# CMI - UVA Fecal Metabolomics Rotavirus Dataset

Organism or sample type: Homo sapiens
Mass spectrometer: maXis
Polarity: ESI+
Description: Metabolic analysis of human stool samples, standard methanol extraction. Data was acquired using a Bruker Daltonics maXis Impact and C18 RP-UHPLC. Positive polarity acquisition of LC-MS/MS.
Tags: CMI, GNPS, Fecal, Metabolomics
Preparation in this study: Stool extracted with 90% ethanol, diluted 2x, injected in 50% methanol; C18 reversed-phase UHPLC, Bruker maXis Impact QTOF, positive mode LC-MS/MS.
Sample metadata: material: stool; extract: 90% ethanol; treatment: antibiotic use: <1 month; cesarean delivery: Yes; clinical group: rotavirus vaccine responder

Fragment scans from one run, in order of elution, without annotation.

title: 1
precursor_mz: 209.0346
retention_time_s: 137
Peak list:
83.0515(14)
84.9591(62)
88.9550(20)
95.0490(22)
99.0054(26)
105.0343(98)
118.9451(21)
142.9871(11)
146.1020(15)
148.9751(11)
149.0594(100)
154.9632(17)
162.9549(9)
162.9722(12)
174.9947(10)
180.9759(11)
181.0366(11)
182.0364(5)
184.0297(10)

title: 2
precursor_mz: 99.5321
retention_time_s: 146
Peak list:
81.0685(63)
83.0480(66)
87.0030(100)
88.0248(71)
96.0085(19)

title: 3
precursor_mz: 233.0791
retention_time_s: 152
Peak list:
81.0712(36)
84.9583(32)
113.0954(48)
113.9657(33)
117.9670(53)
123.0441(43)
125.9873(100)
130.0700(41)
143.9931(26)
154.0750(39)
159.0371(25)
163.0294(37)
170.0804(23)
173.1292(25)
180.9826(41)
186.0403(39)
188.0664(37)
214.1447(55)
215.0885(38)
216.0017(34)

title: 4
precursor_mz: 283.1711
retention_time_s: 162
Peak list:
87.0456(7)
89.0590(6)
109.0651(5)
110.0835(4)
123.0606(4)
123.0939(8)
124.0749(4)
125.0697(7)
126.9850(4)
133.0874(10)
135.0924(10)
137.0718(4)
138.1143(5)
140.1057(4)
142.1227(32)
143.1166(4)
145.0656(5)
154.0746(11)
155.0811(7)
164.1254(4)
165.0593(4)
167.0806(16)
171.0860(3)
177.0582(4)
179.1244(4)
190.0514(6)
207.1518(4)
218.9968(4)
219.1538(5)
222.9394(4)
228.0375(4)
237.1590(31)
238.1629(9)
247.1438(5)
265.1556(100)
266.1541(21)

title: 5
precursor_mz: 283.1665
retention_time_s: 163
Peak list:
83.0830(2)
87.0450(2)
89.0586(3)
109.0759(2)
116.0690(4)
117.0400(2)
117.0713(3)
119.0882(2)
123.0813(2)
133.0649(4)
136.0644(8)
137.1057(2)
138.1324(2)
139.0360(3)
149.0585(2)
153.0581(5)
153.0961(2)
154.0743(6)
163.0887(3)
165.0743(2)
165.1400(3)
167.0797(5)
175.1131(4)
179.0690(3)
185.1047(2)
195.0918(3)
196.0748(3)
200.0972(3)
211.0898(4)
219.1503(3)
237.1627(10)
254.0918(2)
265.1569(56)
266.1564(12)
281.1364(3)
283.1651(100)

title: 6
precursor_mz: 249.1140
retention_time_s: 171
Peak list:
81.0700(52)
83.0876(84)
95.0819(59)
105.0748(42)
107.0505(38)
111.0795(30)
119.0875(59)
123.0826(41)
127.0697(31)
130.0297(42)
136.0978(33)
139.0561(34)
139.0774(30)
149.0971(30)
153.0951(31)
155.1015(30)
157.0853(100)
160.9588(34)
162.1159(32)
162.1389(30)
163.1016(51)
172.0974(40)
173.0945(37)
174.1536(33)
175.0938(49)
179.1503(32)
187.0767(40)
195.1015(30)
200.1057(30)
204.0772(50)
207.0957(32)
213.1146(77)
230.1498(30)
232.1345(60)
233.1621(40)
241.1204(34)

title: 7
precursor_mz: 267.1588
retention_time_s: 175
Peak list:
77.0405(4)
81.0684(7)
93.0716(5)
99.0784(5)
111.0806(6)
115.0550(12)
117.0723(6)
121.0661(4)
123.0807(9)
127.0544(5)
129.0747(5)
135.0835(4)
139.0672(5)
141.0902(7)
143.0878(7)
146.0670(5)
147.1165(9)
157.0633(4)
159.0442(6)
162.1109(5)
167.1105(7)
173.0590(5)
173.0989(10)
174.0655(9)
175.0721(6)
190.0602(6)
191.1060(8)
203.1077(4)
205.0826(6)
206.0871(10)
231.1403(7)
245.0722(6)
248.0997(5)
249.1187(12)
249.1517(11)
267.1580(100)

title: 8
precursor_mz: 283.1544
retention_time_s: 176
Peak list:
95.0497(32)
99.0441(39)
101.0622(31)
109.0659(48)
114.0667(39)
123.0423(60)
123.0792(25)
135.0811(37)
142.0743(31)
145.0986(42)
147.0826(27)
149.1011(45)
151.1153(27)
159.1165(26)
161.0929(31)
163.0757(48)
171.0352(31)
181.0874(31)
183.1015(29)
187.1146(56)
189.1150(33)
193.1216(36)
194.0826(29)
195.0996(28)
204.1379(25)
205.1198(59)
207.0968(29)
224.1655(26)
225.1103(26)
227.1307(32)
239.0943(27)
265.1443(87)
266.1504(55)
267.1470(49)
281.1338(32)
283.1525(100)

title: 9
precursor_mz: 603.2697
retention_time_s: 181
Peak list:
151.0359(2)
153.0225(10)
161.0278(2)
163.0421(2)
165.0243(3)
171.0324(8)
172.0333(1)
173.1382(2)
181.0518(2)
182.0562(2)
183.0304(2)
186.0753(2)
189.0450(5)
191.0387(5)
204.0904(2)
209.0483(15)
225.0205(2)
227.0595(42)
245.0703(46)
245.1214(2)
246.0710(4)
263.0414(2)
263.0813(38)
264.0848(6)
281.0934(2)
307.1568(3)
308.1528(2)
321.1621(2)
349.1651(2)
351.1783(2)
413.1464(2)
415.1096(4)
415.1656(100)
416.1703(15)
417.1634(3)
433.1744(3)

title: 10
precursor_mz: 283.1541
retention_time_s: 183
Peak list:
81.0701(59)
93.0709(39)
95.0868(53)
96.0534(39)
97.0661(66)
105.0334(47)
107.0508(55)
107.0832(48)
111.0828(42)
113.9664(41)
119.0867(100)
123.0459(40)
137.0664(49)
145.1024(53)
157.0977(54)
165.0766(76)
177.0875(36)
179.1091(51)
181.1220(41)
189.0952(52)
193.1567(52)
201.1007(50)
205.1228(53)
206.0730(39)
207.1376(38)
209.1111(41)
210.0895(36)
212.1279(61)
219.1381(39)
224.1323(34)
248.1349(35)
250.1265(41)
265.1432(45)
269.1451(56)
281.1400(70)
281.2144(66)

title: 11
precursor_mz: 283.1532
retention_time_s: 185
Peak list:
93.0670(13)
95.0485(11)
102.9511(10)
107.0495(13)
107.0864(12)
119.0433(9)
122.0607(15)
123.0501(11)
132.9954(12)
137.0967(16)
140.0741(9)
145.0641(10)
145.1013(15)
165.1434(10)
169.0987(12)
184.1208(10)
193.0791(10)
205.0911(13)
205.1285(14)
209.1217(16)
211.0989(11)
212.1313(17)
219.0985(10)
229.0771(13)
231.0499(12)
233.0709(10)
237.1581(9)
238.1471(13)
246.1219(10)
248.1336(12)
261.0451(13)
263.2043(11)
265.1477(18)
272.6954(11)
281.1383(19)
283.1526(100)

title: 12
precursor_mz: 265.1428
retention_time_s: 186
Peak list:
79.0549(13)
83.0497(8)
84.0812(8)
101.0593(7)
117.0899(6)
122.0975(11)
129.0791(6)
130.0887(8)
133.0999(6)
135.0368(7)
137.0412(8)
139.0747(8)
145.0661(6)
146.0881(6)
150.1106(7)
154.0700(10)
168.0751(6)
172.1337(7)
172.9920(6)
174.0425(6)
181.0985(6)
183.0887(6)
193.0842(8)
200.8613(7)
210.0763(8)
211.0610(12)
221.2062(10)
223.1302(8)
231.1458(6)
242.1679(6)
246.0924(9)
246.1946(10)
247.0800(7)
249.2565(7)
263.0849(8)
265.1410(100)

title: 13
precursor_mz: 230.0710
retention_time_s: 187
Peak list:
77.0384(10)
78.0432(1)
95.0487(6)
100.9903(1)
105.0338(100)
106.0368(19)
117.0013(5)
119.0017(3)
145.0178(5)
147.9846(2)
149.0602(29)
150.0633(43)
151.0653(3)
160.9918(18)
161.9952(1)
163.0306(9)
164.9862(2)
167.0726(1)
179.0027(19)
180.0064(3)
181.0378(5)
184.0049(1)
193.1589(1)
197.0140(26)
198.0147(2)
207.0545(14)
212.0983(2)
215.0228(23)
216.0282(2)
225.0665(14)
230.0708(38)

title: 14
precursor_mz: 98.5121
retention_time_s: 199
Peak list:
87.0036(100)
96.0067(7)

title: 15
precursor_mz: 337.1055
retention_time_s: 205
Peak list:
119.0834(5)
120.0780(4)
121.0640(6)
123.0789(4)
136.0550(4)
159.1171(6)
161.0863(4)
161.1380(5)
164.0815(4)
190.2225(4)
192.1122(4)
193.0872(4)
197.1110(4)
200.1439(6)
207.0678(5)
214.1052(4)
218.0981(4)
221.1502(4)
224.1197(4)
235.0923(4)
235.1237(4)
247.0883(4)
259.0618(4)
263.0906(4)
277.1573(4)
296.1565(6)
301.0995(6)
301.1878(5)
303.2431(10)
304.1962(4)
306.1710(6)
321.2659(9)
322.1902(5)
335.1849(100)
335.2417(6)
337.1080(72)

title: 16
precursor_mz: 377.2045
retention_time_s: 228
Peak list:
79.0532(50)
81.0332(37)
81.0688(57)
85.0277(100)
91.0538(58)
94.0776(33)
95.0866(73)
96.0428(39)
99.0444(84)
107.0868(30)
117.0711(32)
119.0870(45)
121.1028(63)
127.0392(29)
131.0886(29)
135.0837(30)
142.0787(31)
144.0640(43)
144.1050(96)
145.1027(30)
161.0697(39)
162.0707(45)
162.1143(70)
167.1095(50)
177.0858(39)
211.1077(41)
218.0418(32)
225.1457(77)
335.1822(67)
335.6855(81)
345.1986(43)
345.6967(37)
359.1875(66)
362.2347(29)
367.1785(34)
375.2186(49)

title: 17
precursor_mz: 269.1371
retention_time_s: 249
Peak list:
81.0688(100)
83.0826(38)
85.0278(60)
85.0656(34)
93.0720(35)
99.0455(42)
118.9220(38)
122.0668(40)
123.0117(41)
123.0819(36)
125.0976(52)
130.8798(33)
140.9952(43)
143.0782(32)
147.0017(36)
150.1389(37)
151.1453(36)
155.0480(35)
159.1182(46)
161.0968(38)
169.1262(35)
181.1268(60)
195.1297(49)
201.1725(30)
206.1149(30)
213.1659(30)
222.2197(35)
224.1259(85)
227.1237(36)
228.2304(40)
241.0418(43)
242.1367(40)
244.0593(31)
245.1368(31)
252.0180(45)
267.1600(65)

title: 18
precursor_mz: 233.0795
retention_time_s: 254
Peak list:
115.0043(5)
120.0817(5)
131.0850(3)
155.1056(5)
162.0415(11)
164.9846(3)
168.9975(4)
178.9422(3)
189.1001(5)
194.9166(3)
195.0766(7)
208.9760(3)
209.0963(5)
215.1806(6)
216.1707(5)
217.0559(5)
219.0764(5)
223.0883(5)
225.0867(4)
233.0792(100)

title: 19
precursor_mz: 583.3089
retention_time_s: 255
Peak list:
83.0845(6)
123.0417(3)
125.0978(5)
126.0977(3)
129.0722(3)
139.1097(4)
153.0854(3)
157.0858(3)
167.0733(3)
171.1056(6)
189.1086(3)
209.1278(3)
212.1182(3)
223.1389(3)
225.1067(3)
227.1269(6)
245.1435(3)
261.1131(12)
267.1309(4)
275.1971(3)
279.1571(4)
290.9645(3)
314.0677(3)
373.1528(3)
377.1943(3)
399.2092(3)
408.2092(3)
409.2184(3)
422.6905(3)
508.0057(3)
562.3668(3)
562.4337(3)
580.3882(3)
581.2795(6)
581.3262(7)
583.3107(100)

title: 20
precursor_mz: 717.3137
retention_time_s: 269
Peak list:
144.0864(2)
169.0915(2)
177.0619(3)
185.9454(2)
189.0134(2)
189.1121(2)
197.1037(2)
209.1115(2)
210.1317(2)
211.1290(3)
212.1306(5)
213.2187(2)
214.9263(2)
222.0960(2)
224.0967(3)
225.1016(4)
226.0987(3)
227.1442(3)
238.1189(2)
239.1195(4)
240.1286(2)
241.1385(2)
255.1212(2)
257.1291(5)
259.1388(2)
271.1443(8)
284.1187(3)
299.1404(100)
300.1457(21)
302.3062(3)
353.1724(2)
398.2053(2)
431.1838(10)
432.1913(4)
478.2803(2)
601.2569(2)

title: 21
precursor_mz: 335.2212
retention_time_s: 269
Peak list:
77.0210(11)
77.0383(12)
91.0547(14)
95.0840(10)
100.9673(9)
112.9905(12)
121.1010(12)
124.9884(13)
133.1050(11)
136.9798(10)
141.0689(8)
149.0640(21)
150.0635(9)
153.0037(17)
153.0215(13)
159.1155(10)
165.0438(17)
195.1012(16)
197.1298(11)
203.9843(10)
211.1477(14)
242.0728(12)
245.9785(13)
259.0891(11)
263.1179(11)
283.0918(8)
290.2597(8)
294.1662(13)
295.8931(9)
297.2452(12)
302.1746(13)
317.2171(9)
319.2211(11)
333.1664(17)
333.1958(14)
335.2170(100)

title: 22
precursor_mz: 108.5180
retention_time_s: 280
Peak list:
87.0036(90)
89.9398(15)
90.9065(15)
95.0137(20)
96.0101(100)
105.0367(17)

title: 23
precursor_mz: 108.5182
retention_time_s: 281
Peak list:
77.9979(27)
78.9988(9)
87.0038(100)
90.9036(7)
96.0094(47)
99.0345(15)

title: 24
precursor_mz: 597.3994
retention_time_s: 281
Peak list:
83.0866(16)
109.0436(8)
109.0990(14)
118.0924(13)
123.1185(18)
127.1117(10)
137.1377(9)
138.1364(12)
140.0579(9)
141.0172(40)
142.0843(10)
147.1135(25)
157.1004(10)
159.0372(10)
177.0437(12)
183.1149(11)
185.1390(9)
197.0902(14)
204.1827(14)
215.1813(14)
227.1293(11)
243.2106(14)
255.2115(14)
257.2286(21)
260.9601(9)
337.1071(9)
367.3387(100)
368.3378(18)
369.3379(8)
385.3465(61)
386.3603(19)
413.2315(9)
446.2078(9)
462.2727(11)
543.3719(13)
595.3151(55)

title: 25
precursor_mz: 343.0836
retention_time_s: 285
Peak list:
77.0384(10)
78.0417(2)
81.0332(5)
95.0466(2)
105.0338(100)
106.0370(6)
132.9722(3)
134.9887(2)
149.0607(61)
150.0642(6)
150.9849(5)
152.9842(2)
153.9900(3)
155.9884(3)
162.9779(2)
163.9871(2)
176.9990(2)
182.9722(1)
196.9777(2)
200.9897(2)
212.9848(6)
214.9864(2)
220.9893(3)
234.9971(1)
239.0017(6)
265.0157(6)
266.0167(2)
267.0154(8)
269.0185(3)
281.0340(2)
283.0263(28)
284.0328(7)
285.0287(14)
286.0300(2)
287.0247(3)
289.0191(1)

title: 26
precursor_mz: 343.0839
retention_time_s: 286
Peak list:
77.0377(8)
95.0504(3)
105.0337(100)
106.0376(7)
149.0612(48)
150.0633(4)
150.9822(2)
152.9818(4)
153.9947(2)
162.9824(2)
163.0766(3)
163.9921(2)
164.9626(2)
164.9961(3)
168.9932(2)
170.9936(3)
183.9797(1)
196.9741(2)
212.9861(4)
214.9864(3)
215.9851(2)
226.9921(2)
232.9950(2)
239.0033(2)
265.0140(5)
266.0199(2)
267.0165(11)
268.0262(2)
271.0101(1)
282.0317(1)
283.0275(21)
284.0306(4)
285.0300(11)
286.0270(2)
287.0230(5)
341.2584(2)

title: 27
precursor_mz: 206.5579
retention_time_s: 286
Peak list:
77.0378(12)
78.0404(5)
95.0465(3)
105.0334(100)
106.0351(2)
106.8861(2)
117.0033(3)
121.0611(2)
132.9738(5)
136.9563(4)
149.0544(3)
150.9811(1)
151.0403(1)
153.1301(2)
160.9900(8)
161.9952(4)
164.9630(2)
165.9680(2)
170.9956(3)
179.0020(16)
179.0781(5)
180.0018(6)
182.9982(2)
195.0533(6)
197.0118(19)
204.0547(6)
204.9758(2)

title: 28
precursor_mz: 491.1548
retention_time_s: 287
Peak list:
105.0336(13)
106.0363(1)
149.0606(12)
150.0636(2)
160.9918(5)
179.0026(5)
197.0134(4)
215.0221(2)
334.0977(100)
335.1000(8)
336.0959(3)
371.0823(1)
475.1057(2)

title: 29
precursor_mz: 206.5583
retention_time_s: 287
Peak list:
77.0403(10)
95.0509(6)
104.9974(4)
105.0339(100)
106.0375(16)
108.0815(3)
113.8606(2)
117.0010(4)
139.0107(3)
140.9647(3)
147.9806(4)
150.1252(2)
150.9814(8)
157.9760(2)
160.9476(4)
160.9930(23)
164.9642(3)
179.0044(6)
180.0099(6)
185.0550(2)
187.0659(1)
188.0333(3)
189.1555(2)
195.0515(3)
195.9748(3)
197.0140(24)
198.0143(10)
204.0505(4)

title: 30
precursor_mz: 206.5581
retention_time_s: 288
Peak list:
75.0225(4)
77.0386(8)
84.9581(5)
100.9921(5)
105.0337(100)
106.0350(4)
116.9971(10)
125.9855(8)
127.0768(5)
130.9840(4)
131.0875(6)
132.9783(4)
137.0913(4)
154.9693(8)
160.9923(11)
163.1141(4)
164.9616(4)
171.0389(2)
179.0000(14)
180.0072(7)
182.9765(4)
194.9720(3)
195.0081(3)
196.1133(4)
197.0105(32)
198.0174(3)
204.1196(6)
